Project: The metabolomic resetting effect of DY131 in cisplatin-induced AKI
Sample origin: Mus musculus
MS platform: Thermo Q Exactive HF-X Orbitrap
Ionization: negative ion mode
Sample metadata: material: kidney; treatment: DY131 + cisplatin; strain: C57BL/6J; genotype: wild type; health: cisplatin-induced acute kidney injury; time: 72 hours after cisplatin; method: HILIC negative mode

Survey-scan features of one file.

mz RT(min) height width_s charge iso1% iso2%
269.212 8.83 1.4e4 19 - - -
228.920 8.85 1.4e5 44 - - -
293.063 8.85 2.0e4 9 - - -
90.991 8.86 2.4e4 9 - - -
160.910 8.86 2.0e4 14 - - -
287.953 8.91 8.4e4 65 - - -
207.050 8.91 1.2e4 8 - - -
176.034 8.93 3.1e4 10 - - -
190.017 8.93 2.1e4 22 - - -
172.097 8.93 2.0e4 15 - - -
308.855 8.93 1.6e4 16 - - -
185.081 8.94 3.1e4 84 - - -
164.034 8.96 2.1e4 57 - - -
186.112 8.96 1.7e4 17 - - -
134.893 8.97 2.3e4 9 - - -
330.000 8.97 1.6e4 20 - - -
163.024 8.99 1.9e4 92 - - -
181.946 9.01 1.2e4 13 - - -
366.926 9.04 4.8e4 49 - - -
146.045 9.04 2.6e4 13 - - -
289.949 9.05 3.9e4 58 - - -
276.895 9.05 2.4e4 66 - - -
306.857 9.05 2.2e4 56 - - -
356.862 9.05 1.9e4 44 - - -
348.902 9.07 1.4e4 8 - - -
123.055 9.08 2.1e4 35 - - -
348.913 9.08 1.9e4 12 - - -
374.846 9.08 1.5e4 16 - - -
153.029 9.10 1.9e4 20 - - -
365.931 9.10 1.6e4 10 - - -
233.154 9.12 2.0e4 75 - - -
230.150 9.13 3.0e4 4 - - -
350.860 9.13 1.2e4 12 - - -
298.931 9.15 1.2e4 4 - - -
306.171 9.15 1.0e4 12 - - -
202.025 9.18 1.4e4 48 - - -
123.055 9.19 2.4e4 9 - - -
203.022 9.23 1.9e4 91 - - -
308.855 9.23 1.7e4 38 - - -
253.923 9.24 2.8e4 41 - - -
290.946 9.24 2.0e4 56 - - -
134.893 9.26 2.4e4 40 - - -
352.849 9.26 1.8e4 23 - - -
86.024 9.26 1.7e4 9 - - -
225.149 9.31 1.4e4 20 - - -
258.949 9.32 2.6e4 73 - - -
207.011 9.32 2.2e4 28 - - -
153.030 9.32 2.0e4 29 - - -
311.856 9.32 1.8e4 20 - - -
85.028 9.34 4.1e4 7 - - -
190.017 9.34 2.2e4 38 - - -
186.113 9.34 1.4e4 20 - - -
136.963 9.35 4.3e4 7 - - -
205.035 9.35 3.9e4 62 - - -
309.856 9.35 3.3e4 47 - - -
310.855 9.35 2.7e4 42 - - -
249.153 9.35 1.4e4 15 - - -
236.105 9.35 1.4e4 15 - - -
137.023 9.37 4.0e4 7 - - -
270.925 9.37 3.4e4 54 - - -
175.946 9.37 3.4e4 23 - - -
313.004 9.37 1.7e4 10 - - -
149.008 9.37 1.5e4 33 - - -
256.960 9.37 1.4e4 6 - - -
356.862 9.37 1.1e4 10 - - -
172.097 9.38 1.7e4 33 - - -
246.950 9.42 4.7e4 47 - - -
91.029 9.43 2.2e4 11 - - -
264.950 9.45 1.2e4 12 - - -
202.026 9.46 1.7e4 12 - - -
169.086 9.46 1.4e4 6 - - -
99.007 9.50 4.4e4 35 - - -
100.003 9.50 3.7e4 82 - - -
177.039 9.50 3.2e4 83 - - -
298.931 9.51 1.4e4 23 - - -
253.093 9.51 1.2e4 9 - - -
198.982 9.53 5.9e4 69 - - -
137.023 9.53 4.0e4 12 - - -
146.045 9.53 3.2e4 18 - - -
348.912 9.53 2.0e4 29 - - -
168.980 9.53 1.3e4 8 - - -
140.034 9.54 2.3e4 34 - - -
167.118 9.54 1.8e4 10 - - -
212.092 9.54 1.3e4 7 - - -
93.033 9.54 1.2e4 6 - - -
76.969 9.54 1.2e4 21 - - -
294.993 9.58 3.2e4 50 - - -
183.004 9.58 1.1e4 10 - - -
84.950 9.59 5.4e4 36 - - -
112.998 9.61 8.3e4 212 - - -
372.971 9.61 1.9e4 55 - - -
225.149 9.61 1.6e4 28 - - -
311.856 9.64 1.6e4 13 - - -
312.890 9.66 6.6e4 65 - - -
168.102 9.66 3.2e4 60 - - -
218.006 9.66 2.6e4 54 - - -
328.184 9.66 1.5e4 13 - - -
240.870 9.66 1.4e4 40 - - -
211.108 9.66 1.3e4 11 - - -
117.927 9.67 3.1e4 11 - - -
135.970 9.69 1.7e5 10 - - -
129.055 9.71 9.2e4 147 - - -
103.039 9.72 2.0e5 187 - - -
305.000 9.72 2.2e4 36 - - -
138.969 9.72 2.2e4 16 - - -
186.112 9.72 1.2e4 7 - - -
123.055 9.74 2.8e4 63 - - -
168.980 9.74 1.8e4 9 - - -
171.909 9.74 1.7e4 13 - - -
248.973 9.74 1.0e4 8 - - -
94.029 9.75 6.2e4 169 - - -
176.034 9.75 3.5e4 19 - - -
182.996 9.75 1.6e4 15 - - -
76.969 9.75 1.3e4 11 - - -
115.039 9.77 1.3e5 167 - - -
137.023 9.77 4.5e4 28 - - -
173.081 9.77 3.5e4 48 - - -
247.989 9.77 2.5e4 54 - - -
236.105 9.77 1.5e4 10 - - -
308.855 9.79 1.4e4 16 - - -
169.086 9.79 1.3e4 14 - - -
274.989 9.82 2.7e4 65 - - -
263.952 9.82 1.6e4 16 - - -
283.130 9.82 1.5e4 24 - - -
299.006 9.82 1.3e4 15 - - -
124.039 9.83 1.5e5 204 - - -
390.832 9.83 1.1e4 11 - - -
249.153 9.85 1.8e4 39 - - -
195.905 9.87 1.1e5 69 - - -
192.022 9.87 6.9e4 57 - - -
340.930 9.87 4.1e4 26 - - -
290.946 9.87 1.7e4 17 - - -
202.026 9.87 1.5e4 18 - - -
236.952 9.88 5.3e4 39 - - -
192.910 9.88 4.6e4 58 - - -
350.860 9.88 1.6e4 21 - - -
265.075 9.88 1.3e4 9 - - -
262.953 9.90 1.2e5 48 - - -
143.070 9.90 6.1e4 164 - - -
172.097 9.90 1.8e4 24 - - -
306.171 9.90 1.5e4 55 - - -
227.004 9.91 4.3e4 54 - - -
80.916 9.91 3.3e4 70 - - -
117.927 9.91 3.3e4 13 - - -
167.982 9.91 2.2e4 50 - - -
294.880 9.91 1.7e4 58 - - -
199.133 9.91 1.3e4 7 - - -
131.034 9.93 9.9e4 79 - - -
272.883 9.93 8.5e4 50 - - -
128.900 9.93 3.0e4 63 - - -
126.902 9.93 2.4e4 47 - - -
273.882 9.93 2.2e4 42 - - -
328.184 9.93 2.0e4 28 - - -
278.176 9.93 1.4e4 21 - - -
390.868 9.93 1.3e4 9 - - -
330.901 9.95 4.5e4 38 - - -
312.171 9.95 4.3e4 23 - - -
164.034 9.95 2.2e4 33 - - -
106.040 9.95 2.0e4 16 - - -
138.979 9.95 1.9e4 15 - - -
168.980 9.95 1.6e4 5 - - -
252.924 9.96 2.1e5 64 - - -
114.935 9.96 1.6e5 62 - - -
207.011 9.96 2.7e4 38 - - -
86.024 9.96 1.7e4 8 - - -
234.913 9.98 1.4e5 73 - - -
132.029 9.98 3.7e4 81 - - -
220.970 9.98 3.2e4 6 - - -
348.912 9.99 2.5e4 10 - - -
235.181 9.99 2.0e4 19 - - -
160.039 9.99 1.9e4 9 - - -
166.983 10.01 1.5e5 75 - - -
137.939 10.01 1.2e5 23 - - -
237.091 10.01 3.8e4 46 - - -
292.891 10.01 2.5e4 35 - - -
170.081 10.01 1.2e4 31 - - -
232.924 10.03 1.0e5 29 - - -
146.045 10.04 4.1e4 19 - - -
176.034 10.04 2.9e4 15 - - -
104.034 10.04 1.7e4 32 - - -
194.081 10.04 1.5e4 7 - - -
153.029 10.04 1.3e4 22 - - -
338.896 10.04 1.2e4 15 - - -
209.933 10.06 3.5e4 30 - - -
310.174 10.06 1.5e4 61 - - -
181.050 10.06 1.0e4 8 - - -
210.931 10.08 1.3e5 32 - - -
336.898 10.08 6.3e4 33 - - -
173.956 10.08 6.0e4 45 - - -
250.981 10.08 3.2e4 32 - - -
222.967 10.08 1.7e4 12 - - -
358.909 10.08 1.2e4 14 - - -
299.971 10.08 1.2e4 15 - - -
196.994 10.09 1.6e5 40 - - -
256.960 10.09 4.7e4 28 - - -
300.967 10.09 3.4e4 32 - - -
212.092 10.09 1.4e4 37 - - -
168.980 10.09 1.3e4 6 - - -
299.006 10.09 9.1e3 12 - - -
313.931 10.11 2.0e4 25 - - -
304.927 10.11 1.8e4 15 - - -
180.041 10.11 1.4e4 5 - - -
244.960 10.13 2.0e4 31 - - -
334.938 10.13 1.7e4 13 - - -
360.935 10.13 1.5e4 18 - - -
211.108 10.13 1.3e4 11 - - -
286.911 10.14 4.8e4 15 - - -
221.030 10.14 3.7e4 14 - - -
310.902 10.14 3.0e4 21 - - -
335.902 10.14 2.1e4 27 - - -
225.168 10.14 1.5e4 8 - - -
211.931 10.14 1.3e4 21 - - -
236.105 10.16 1.5e4 16 - - -
106.040 10.17 1.1e4 9 - - -
254.960 10.22 2.0e4 27 - - -
86.024 10.24 1.6e4 6 - - -
235.953 10.26 9.7e4 55 - - -
95.951 10.26 6.6e4 27 - - -
137.034 10.26 2.6e4 18 - - -
308.187 10.26 1.1e4 18 - - -
182.988 10.26 9.1e3 12 - - -
278.000 10.27 1.8e4 41 - - -
194.081 10.27 1.3e4 12 - - -
225.168 10.31 1.7e4 7 - - -
418.901 10.31 1.3e4 32 - - -
172.097 10.31 1.2e4 9 - - -
237.950 10.31 9.9e3 18 - - -
314.929 10.34 7.3e3 10 - - -
164.071 10.36 1.4e4 11 - - -
338.895 10.36 7.3e3 6 - - -
276.931 10.37 1.4e4 44 - - -
389.290 10.37 9.4e3 13 - - -
246.981 10.39 1.0e4 12 - - -
215.014 10.39 9.2e3 9 - - -
181.008 10.42 1.2e4 30 - - -
183.004 10.44 1.5e4 13 - - -
163.017 10.45 1.9e4 19 - - -
211.081 10.45 7.8e3 8 - - -
282.252 10.50 1.2e4 23 - - -
198.953 10.50 8.6e3 9 - - -
295.228 10.54 8.4e3 9 - - -
150.055 10.56 2.2e4 163 - - -
200.911 10.57 1.1e4 14 - - -
86.024 10.59 2.1e4 17 - - -
125.023 10.59 1.9e4 13 - - -
253.092 10.59 1.1e4 22 - - -
213.185 10.59 7.4e3 24 - - -
85.028 10.60 6.7e4 12 - - -
308.187 10.60 9.4e3 11 - - -
340.924 10.60 6.9e3 8 - - -
160.039 10.65 1.5e4 36 - - -
182.988 10.65 1.3e4 7 - - -
252.884 10.65 1.0e4 9 - - -
295.085 10.65 7.4e3 9 - - -
135.044 10.67 4.2e4 175 - - -
128.900 10.67 9.5e3 14 - - -
139.050 10.69 1.6e4 37 - - -
267.090 10.69 1.2e4 41 - - -
269.212 10.69 1.1e4 44 - - -
182.081 10.69 5.9e3 8 - - -
153.029 10.72 1.3e4 28 - - -
149.060 10.72 1.0e4 18 - - -
96.008 10.74 5.7e4 27 - - -
398.124 10.74 8.7e3 6 - - -
170.045 10.74 8.6e3 8 - - -
343.898 10.75 9.9e3 5 - - -
160.060 10.77 9.9e3 7 - - -
136.973 10.79 2.4e4 9 - - -
308.187 10.79 1.1e4 7 - - -
425.123 10.79 8.5e3 11 - - -
119.975 10.84 6.5e4 12 - - -
99.019 10.84 4.7e4 56 - - -
140.034 10.84 2.0e4 50 - - -
205.159 10.85 7.1e3 12 - - -
253.217 10.94 1.6e4 52 - - -
132.867 10.95 1.4e4 37 - - -
173.081 10.97 1.8e4 41 - - -
244.960 10.97 1.3e4 5 - - -
248.973 10.99 6.3e4 51 - - -
194.081 10.99 1.8e4 36 - - -
339.927 10.99 1.5e4 18 - - -
172.097 10.99 1.3e4 6 - - -
208.984 11.02 3.7e4 15 - - -
204.970 11.02 1.2e4 6 - - -
162.939 11.03 4.6e4 16 - - -
357.937 11.03 2.4e4 22 - - -
101.980 11.05 4.2e4 21 - - -
258.920 11.05 3.2e4 16 - - -
181.009 11.05 2.9e4 20 - - -
232.979 11.06 1.5e5 9 - - -
119.975 11.06 7.3e4 6 - - -
227.201 11.06 2.9e4 17 - - -
162.055 11.06 2.7e4 60 - - -
237.091 11.06 2.2e4 8 - - -
169.061 11.06 2.1e4 29 - - -
160.039 11.06 1.8e4 21 - - -
203.988 11.06 1.4e4 23 - - -
118.040 11.08 3.2e4 63 - - -
184.937 11.10 3.5e4 46 - - -
235.181 11.10 2.8e4 19 - - -
185.154 11.10 2.5e4 6 - - -
134.972 11.13 6.6e4 7 - - -
182.988 11.13 2.4e4 28 - - -
99.005 11.16 9.8e4 35 - - -
163.017 11.16 4.8e4 17 - - -
185.081 11.18 3.2e4 5 - - -
150.055 11.18 2.5e4 17 - - -
159.008 11.19 4.1e4 21 - - -
243.062 11.19 3.0e4 36 - - -
237.091 11.19 2.5e4 27 - - -
201.019 11.19 2.2e4 15 - - -
227.004 11.21 3.1e4 31 - - -
244.960 11.21 2.4e4 13 - - -
166.983 11.22 1.3e5 28 - - -
253.217 11.22 1.9e4 12 - - -
239.999 11.24 2.2e4 25 - - -
129.055 11.26 9.1e4 36 - - -
158.081 11.26 4.3e4 43 - - -
208.013 11.26 2.7e4 23 - - -
223.027 11.26 2.7e4 14 - - -
169.086 11.27 2.5e4 10 - - -
77.968 11.29 3.3e4 52 - - -
267.073 11.30 9.9e4 46 - - -
192.065 11.30 2.2e4 8 - - -
156.997 11.32 1.6e5 34 - - -
120.015 11.32 1.2e5 53 - - -
226.152 11.32 2.1e4 7 - - -
328.184 11.35 2.9e4 18 - - -
169.061 11.35 2.4e4 5 - - -
149.001 11.35 2.1e4 7 - - -
233.154 11.37 4.2e4 69 - - -
133.049 11.37 2.2e4 6 - - -
308.187 11.38 2.9e4 27 - - -
160.039 11.38 2.1e4 20 - - -
138.940 11.40 4.5e4 30 - - -
159.065 11.40 3.9e4 7 - - -
201.019 11.41 3.0e4 12 - - -
84.008 11.41 2.7e4 11 - - -
295.085 11.43 2.6e4 10 - - -
194.081 11.43 2.0e4 10 - - -
244.960 11.43 2.0e4 21 - - -
239.077 11.46 3.9e4 36 - - -
185.081 11.46 3.3e4 13 - - -
185.154 11.48 2.9e4 14 - - -
135.030 11.49 8.7e4 45 - - -
310.174 11.49 2.9e4 6 - - -
182.081 11.54 2.4e4 21 - - -
308.187 11.59 3.5e4 5 - - -
164.034 11.62 3.0e4 46 - - -
176.034 11.64 2.8e4 6 - - -
210.913 11.64 2.2e4 13 - - -
74.024 11.65 2.2e4 12 - - -
149.001 11.67 2.2e4 12 - - -
100.003 11.72 2.3e4 11 - - -
142.050 11.73 5.8e4 60 - - -
374.893 11.75 1.5e4 10 - - -
133.001 11.79 2.1e4 10 - - -
173.081 11.81 2.7e4 8 - - -
192.065 11.81 2.5e4 8 - - -
196.083 11.81 2.0e4 6 - - -
194.081 11.84 2.2e4 6 - - -
150.055 11.89 2.9e4 11 - - -
104.034 11.89 2.0e4 5 - - -
293.891 11.92 2.7e4 17 - - -
